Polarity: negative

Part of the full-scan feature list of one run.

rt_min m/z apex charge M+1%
1.68 717.067 8.1e1 1 27
1.69 769.979 3.3e2 1 30
1.69 1130.025 1.3e2 1 58
1.69 259.017 1.1e2 - -
1.69 526.957 9.2e1 1 47
1.70 358.010 2.9e3 - -
1.70 359.033 1.2e3 - -
1.70 358.485 3.5e2 - -
1.70 361.044 1.7e2 - -
1.70 358.322 1.4e2 - -
1.70 526.950 1.1e2 1 39
1.70 274.995 7.1e1 - -
1.70 1129.031 6.8e1 - -
1.71 360.027 1.1e3 - -
1.71 358.603 1.6e2 - -
1.71 739.047 1.5e2 - -
1.71 741.028 1.2e2 - -
1.71 161.990 7.9e1 - -
1.71 362.036 7.5e1 - -
1.78 631.178 7.1e1 - -
1.83 330.125 1.3e2 - -
1.87 763.221 2.6e2 1 32
1.87 468.097 8.4e1 - -
1.89 664.066 7.5e1 - -
1.89 665.072 7.4e1 - -
1.89 611.148 7.2e2 1 26
1.91 513.148 1.9e2 1 28
1.93 404.075 8.9e1 - -
1.97 515.166 1.7e2 - -
1.97 645.193 1.7e2 1 30
1.98 763.222 2.6e2 - -
2.01 450.059 8.8e2 1 17
2.01 647.213 2.1e2 - -
2.05 685.190 8.8e1 1 37
2.10 645.191 1.8e2 - -
2.19 340.133 1.2e2 - -
2.23 500.145 5.5e2 - -
2.26 783.054 5.8e2 - -
2.26 785.054 2.1e2 - -
2.27 1142.113 2.0e2 - -
2.27 877.970 1.8e2 - -
2.27 790.159 1.2e2 1 37
2.27 373.026 3.7e3 - -
2.27 374.030 3.6e3 1 11
2.27 372.642 3.0e3 - -
2.27 825.053 1.6e3 1 23
2.27 531.963 4.3e2 - -
2.27 274.995 3.8e2 - -
2.27 905.013 3.1e2 1 27
2.27 1200.109 1.3e2 - -
2.27 533.959 1.2e2 - -
2.27 292.094 1.1e2 - -
2.27 1278.068 1.0e2 - -
2.27 194.017 1.0e2 - -
2.27 1624.097 6.9e1 1 90
2.28 745.096 4.8e3 1 27
2.28 452.003 4.7e3 1 15
2.28 372.487 3.0e3 - -
2.28 372.329 1.9e3 - -
2.28 372.892 1.0e3 - -
2.28 665.142 8.8e2 1 30
2.28 259.016 7.4e2 - -
2.28 130.035 7.4e2 1 11
2.28 373.270 7.0e2 - -
2.28 373.619 6.9e2 - -
2.28 374.608 6.6e2 - -
2.28 1118.152 5.7e2 1 46
2.28 372.741 4.4e2 - -
2.28 373.436 4.1e2 - -
2.28 290.990 2.5e2 - -
2.28 534.105 1.9e2 - -
2.28 195.037 1.8e2 - -
2.28 209.995 1.6e2 - -
2.28 1544.129 1.5e2 1 95
2.28 320.963 1.3e2 - -
2.28 614.059 1.1e2 - -
2.28 1515.168 1.1e2 1 56
2.28 1251.030 1.1e2 1 92
2.28 1135.183 1.1e2 1 59
2.28 1170.082 9.9e1 - -
2.28 1571.156 9.0e1 - -
2.28 470.020 7.8e1 - -
2.28 1573.169 6.8e1 - -
2.29 1171.066 9.6e2 - -
2.29 227.028 1.5e2 - -
2.29 1156.113 1.3e2 1 50
2.29 373.674 1.0e2 - -
2.29 1178.064 9.7e1 1 69
2.29 1143.121 9.5e1 - -
2.29 1169.075 7.7e1 - -
2.30 1172.071 1.4e3 1 58
2.30 896.987 1.2e2 1 62
2.30 796.016 1.0e2 - -
2.30 1144.109 8.9e1 - -
2.31 371.997 3.4e3 - -
2.31 798.009 1.4e3 1 31
2.31 769.060 4.6e2 1 32
2.31 767.080 3.9e2 1 33
2.32 1282.227 3.6e2 1 56
2.32 909.170 3.6e2 1 38
2.32 718.053 2.7e2 1 27
2.33 248.853 9.3e1 - -
2.33 1069.227 2.3e2 1 45
2.33 536.120 1.5e2 1 21
2.33 442.972 8.7e1 1 16
2.34 470.967 2.1e2 - -
2.38 418.090 3.3e2 1 18
2.39 464.076 4.7e2 1 25
2.41 224.060 1.9e2 - -
2.43 208.064 7.0e1 - -
2.44 341.096 2.2e2 - -
2.46 303.075 2.2e2 - -
2.54 432.003 1.2e2 - -
2.55 373.052 9.5e1 - -
2.56 164.075 9.5e1 - -
2.58 338.093 2.6e2 1 19
2.58 176.039 8.5e1 - -
2.59 463.050 5.9e2 1 20
2.59 479.044 4.0e2 1 23
2.59 477.030 3.5e2 1 27
2.59 406.034 2.7e2 1 13
2.60 493.025 7.0e1 - -
2.66 315.075 3.8e2 1 18
2.68 322.101 1.1e2 1 17
2.69 374.060 8.4e2 1 16
2.69 450.059 8.0e1 - -
2.77 138.058 1.3e2 - -
2.80 504.093 9.2e1 1 24
2.87 478.083 2.6e3 - -
2.87 480.091 6.5e2 1 18
2.87 577.010 1.0e2 1 27
2.87 414.095 7.1e1 - -
2.88 479.093 6.6e2 - -
2.97 727.194 1.7e2 - -
2.98 387.066 5.7e2 - -
2.98 386.052 2.2e3 - -
2.98 388.059 4.2e2 - -
3.13 518.969 1.4e2 - -
3.13 372.044 8.8e1 - -
3.14 422.051 9.0e2 1 18
3.14 421.055 8.5e2 - -
3.15 436.044 7.7e2 1 19
3.15 508.101 7.7e1 - -
3.21 286.070 2.7e2 1 21
3.21 384.991 1.4e2 1 18
3.21 429.990 1.3e2 - -
3.21 625.046 1.2e2 - -
3.21 153.022 1.1e2 - -
3.21 152.014 1.0e2 - -
3.21 595.096 7.7e1 - -
3.23 371.102 8.1e1 - -
3.24 137.016 7.2e1 - -
3.31 551.180 3.0e2 1 27
3.31 388.080 2.0e2 - -
3.31 343.070 1.3e2 - -
3.39 591.027 3.6e2 1 31
3.39 496.115 2.3e2 - -
3.40 493.099 3.1e3 - -
3.40 494.106 2.7e3 - -
3.40 495.103 4.6e2 - -
3.40 428.110 3.4e2 - -
3.40 492.776 3.1e2 - -
3.40 985.221 2.5e2 1 41
3.41 388.073 1.6e3 - -
3.41 940.171 5.8e2 1 39
3.41 993.083 3.0e2 - -
3.41 572.067 1.9e2 - -
3.41 1442.152 1.5e2 1 77
3.41 860.206 1.2e2 - -
3.41 962.159 1.0e2 1 33
3.41 290.989 9.0e1 - -
3.41 978.122 7.2e1 - -
3.42 447.559 1.3e3 - -
3.42 447.695 1.2e3 - -
3.42 815.164 5.0e2 1 45
3.42 895.117 4.1e2 1 41
3.42 450.059 4.0e2 - -
3.42 479.052 3.9e2 1 18
3.42 390.079 3.4e2 1 18
3.42 527.019 2.4e2 - -
3.42 933.076 1.1e2 - -
3.42 248.850 8.2e1 - -
3.42 1398.108 7.4e1 - -
3.42 1024.174 6.8e1 - -
3.42 948.033 4.3e2 1 45
3.42 463.057 1.8e2 1 24
3.42 917.102 1.8e2 1 43
3.42 448.569 9.8e1 - -
3.43 545.978 2.3e2 - -
3.45 223.064 4.1e2 1 19
3.45 385.118 1.5e2 - -
3.53 388.077 5.4e2 1 20
3.55 446.117 1.3e2 - -
3.57 755.207 7.9e1 - -
3.58 455.102 8.9e1 - -
3.69 521.207 7.5e1 - -
3.71 508.100 1.4e2 - -
3.75 771.200 6.6e2 1 38
3.75 223.065 6.9e1 - -
3.75 739.209 2.1e3 1 37
3.75 839.146 1.2e2 - -
3.76 444.003 9.5e1 1 29
3.81 434.064 1.0e3 1 21
3.81 450.060 6.0e2 1 16
3.81 365.149 1.0e2 - -
3.82 422.059 1.5e3 - -
3.82 424.063 2.1e2 - -
3.84 870.163 1.5e2 - -
3.84 501.088 1.3e2 - -
3.84 473.093 1.2e2 - -
3.84 1181.311 8.9e1 - -
3.84 427.103 8.5e1 - -
3.84 811.298 6.9e1 - -
3.85 386.117 1.9e3 - -
3.85 205.047 1.5e3 - -
3.85 223.059 1.3e3 - -
3.85 824.149 1.0e3 1 52
3.85 1210.277 7.6e2 1 91
3.85 247.063 7.4e2 - -
3.85 871.164 5.9e2 1 45
3.85 771.232 5.1e2 - -
3.85 387.129 4.6e2 - -
3.85 190.028 4.2e2 - -
3.85 206.060 3.3e2 - -
3.85 531.045 3.0e2 1 30
3.85 265.075 2.8e2 - -
3.85 164.049 2.7e2 - -
3.85 325.096 2.5e2 - -
3.85 224.069 2.4e2 - -
3.85 769.223 2.2e2 1 44
3.85 1596.404 2.0e2 1 92
3.85 551.180 2.0e2 - -
3.85 795.199 1.3e2 - -
3.85 248.069 1.2e2 - -
3.85 607.166 1.0e2 - -
3.85 221.084 1.0e2 - -
3.85 388.123 9.8e1 - -
3.85 875.160 9.2e1 - -
3.85 822.159 9.1e1 - -
3.85 1209.283 9.0e1 - -
3.85 1158.363 8.1e1 - -
3.85 400.105 7.8e1 - -
3.85 367.108 7.3e1 - -
3.86 295.085 1.3e2 - -
3.86 813.206 7.4e1 - -
3.86 530.039 5.0e2 - -
3.88 431.197 1.0e2 - -
3.88 581.184 8.9e1 - -
3.89 593.156 1.7e2 - -
3.89 468.152 1.5e2 - -
3.91 232.077 2.6e2 - -
3.91 233.074 1.3e2 - -
3.91 756.205 1.2e2 - -
3.92 433.211 1.2e2 - -
3.94 478.061 2.0e3 - -
3.94 479.065 1.5e3 - -
3.94 509.058 4.0e2 1 21
3.94 480.076 3.0e2 - -
3.94 575.984 2.8e2 1 27
3.94 493.064 2.3e2 1 32
3.94 1008.048 1.3e2 - -
3.94 525.054 1.2e2 - -
3.94 477.592 9.6e1 - -
3.94 861.170 8.5e1 1 43
3.94 977.122 7.5e1 1 60
3.95 481.063 4.7e2 1 26
3.95 873.167 2.4e2 1 50
3.95 493.060 2.3e2 1 32
3.97 389.128 3.3e2 - -
3.97 551.177 2.1e2 - -
3.97 506.122 1.2e2 - -
3.97 193.053 7.7e1 - -
3.97 577.164 1.1e2 - -
3.98 223.064 3.2e2 - -
3.98 247.066 1.4e2 - -
3.99 385.112 1.5e3 - -
3.99 386.120 3.7e2 - -
3.99 609.148 2.2e2 - -
3.99 853.173 8.8e1 - -
4.00 755.204 3.1e3 1 37
4.00 205.054 3.1e2 1 22
4.00 681.242 1.4e2 1 29
4.00 519.190 1.3e2 - -
4.00 854.145 1.2e2 - -
4.00 808.120 1.0e2 - -
4.02 667.199 8.6e1 - -
4.03 431.195 3.6e2 1 25
4.03 385.192 2.4e2 - -
4.03 484.110 1.1e2 - -
4.03 433.212 3.0e2 - -
4.04 389.129 2.8e2 - -
4.04 193.054 1.5e2 1 10
4.04 195.070 8.9e1 - -
4.05 369.085 5.4e2 1 22
4.07 785.220 7.1e1 - -
4.14 533.168 1.2e2 - -
4.14 593.153 3.1e2 - -
4.18 369.088 2.1e2 - -
4.19 369.085 2.0e2 - -
4.19 130.089 9.6e1 1 7
4.19 460.129 9.3e1 - -
4.19 352.102 7.2e1 - -
4.20 402.092 2.8e2 - -
4.26 389.129 9.4e1 1 20
4.27 593.150 2.1e3 1 32
4.27 262.076 1.2e2 - -
4.27 692.083 9.4e1 - -
4.28 322.094 6.2e2 1 21
4.28 467.022 9.2e1 - -
4.28 160.041 8.5e1 - -
4.28 693.083 7.7e1 - -
4.29 402.084 1.9e3 - -
4.29 403.097 4.8e2 - -
4.29 404.093 3.2e2 - -
4.29 697.147 1.4e2 - -
4.29 915.282 8.6e1 - -
4.30 460.138 8.0e1 - -
4.30 235.122 1.3e2 - -
4.38 753.227 4.4e2 1 37
4.38 739.205 9.7e1 1 48
4.38 591.177 7.2e1 1 37
4.40 475.175 9.8e1 - -
4.42 402.093 4.6e2 1 17
4.45 521.202 7.3e1 - -
4.47 813.322 1.0e2 - -
4.48 797.330 1.1e2 1 48
4.53 446.044 1.9e3 - -
4.53 478.064 1.8e3 - -
4.53 447.053 1.4e3 - -
4.53 479.066 1.3e3 1 36
4.53 509.058 2.8e2 - -
4.53 575.985 2.5e2 1 29
4.53 1008.053 1.9e2 1 42
4.53 955.146 1.7e2 - -
4.53 543.064 1.2e2 - -
4.53 977.121 9.4e1 1 44
4.53 557.024 9.1e1 - -
4.53 979.104 9.0e1 - -
4.53 547.995 9.0e1 1 30
4.54 448.068 1.0e3 - -
4.56 464.075 2.4e2 1 20
4.57 431.195 3.8e2 1 32
4.59 753.229 9.9e1 - -
4.59 931.258 7.9e1 - -
4.61 678.076 9.5e1 - -
4.62 577.149 4.9e3 - -
4.62 578.162 1.8e3 1 25
4.62 676.077 3.2e2 - -
4.62 677.084 2.9e2 1 30
4.62 675.122 8.0e1 - -
4.63 1155.323 1.3e2 - -
4.63 795.231 8.9e1 - -
4.65 975.368 8.9e1 1 63
4.65 959.386 8.4e1 1 52
4.66 385.117 7.7e1 - -
4.67 565.195 1.6e2 1 31
4.69 521.205 2.6e2 1 31
4.70 329.144 1.9e2 - -
4.70 359.157 9.5e1 - -
4.72 781.302 9.6e1 - -
4.77 717.277 7.9e1 1 41
4.79 533.167 2.0e2 1 27
4.81 389.129 1.8e2 - -
4.83 753.231 7.0e1 - -
4.85 649.180 1.2e2 - -
4.88 474.150 1.4e2 - -
4.88 389.125 1.1e2 - -
4.88 193.054 6.8e1 - -
4.89 510.199 7.9e1 - -
4.90 421.997 9.5e1 - -
4.90 505.141 8.9e1 - -
4.90 484.999 8.8e1 - -
4.90 395.016 8.4e1 - -
4.90 703.113 5.8e2 1 36
4.90 701.129 2.5e2 1 58
4.90 1073.160 1.3e2 - -
4.90 800.114 9.4e1 - -
4.91 732.063 2.4e3 1 63
4.91 223.046 2.1e3 - -
4.91 164.046 8.0e2 - -
4.91 339.074 7.3e2 1 20
4.91 224.069 7.0e2 - -
4.91 133.016 4.9e2 - -
4.91 223.422 4.4e2 - -
4.91 438.999 4.1e2 1 33
4.91 730.057 3.9e2 - -
4.91 208.039 3.6e2 1 18
4.91 115.005 2.6e2 1 8
4.91 223.293 2.1e2 - -
4.91 225.069 1.7e2 - -
4.91 149.027 1.6e2 1 13
4.91 223.518 1.5e2 - -
4.91 456.002 1.5e2 - -
4.91 165.055 1.3e2 - -
4.91 728.071 1.3e2 - -
4.91 649.177 1.3e2 1 36
4.91 517.138 1.3e2 1 35
4.91 717.090 1.1e2 - -
4.91 309.105 1.0e2 - -
4.91 1072.155 8.8e1 - -
